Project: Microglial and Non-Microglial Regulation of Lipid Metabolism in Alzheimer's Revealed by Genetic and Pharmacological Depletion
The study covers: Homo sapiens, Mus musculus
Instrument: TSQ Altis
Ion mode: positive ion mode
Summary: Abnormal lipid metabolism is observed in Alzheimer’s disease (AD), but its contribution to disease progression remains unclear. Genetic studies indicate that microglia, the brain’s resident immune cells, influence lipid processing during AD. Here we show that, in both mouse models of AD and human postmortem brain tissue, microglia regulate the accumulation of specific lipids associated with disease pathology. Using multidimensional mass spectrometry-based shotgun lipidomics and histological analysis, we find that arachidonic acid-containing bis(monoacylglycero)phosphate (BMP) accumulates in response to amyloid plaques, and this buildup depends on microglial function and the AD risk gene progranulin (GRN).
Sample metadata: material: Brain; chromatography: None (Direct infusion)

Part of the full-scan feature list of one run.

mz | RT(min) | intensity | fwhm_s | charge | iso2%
673.3 | 6.85 | 3.2e5 | 14 | - | -
604.2 | 6.85 | 3.0e5 | 13 | - | -
623.7 | 6.85 | 2.7e5 | 19 | - | -
922.8 | 6.85 | 2.7e5 | 10 | - | -
992.3 | 6.85 | 2.5e5 | 9 | - | -
825.2 | 6.85 | 2.3e5 | 6 | - | -
880.5 | 6.86 | 3.9e5 | 67 | - | -
832.0 | 6.86 | 3.7e5 | 6 | - | -
854.9 | 6.86 | 2.6e5 | 4 | - | -
950.2 | 6.86 | 2.4e5 | 8 | - | -
625.5 | 6.87 | 3.5e5 | 10 | - | -
686.3 | 6.87 | 2.3e5 | 4 | - | -
615.5 | 6.89 | 2.8e5 | 13 | - | -
962.2 | 6.89 | 2.7e5 | 8 | - | -
750.2 | 6.91 | 3.4e5 | 13 | - | -
976.8 | 6.91 | 2.8e5 | 10 | - | -
709.8 | 6.91 | 2.1e5 | 7 | - | -
861.9 | 6.93 | 2.5e5 | 10 | - | -
727.7 | 6.95 | 3.4e5 | 9 | - | -
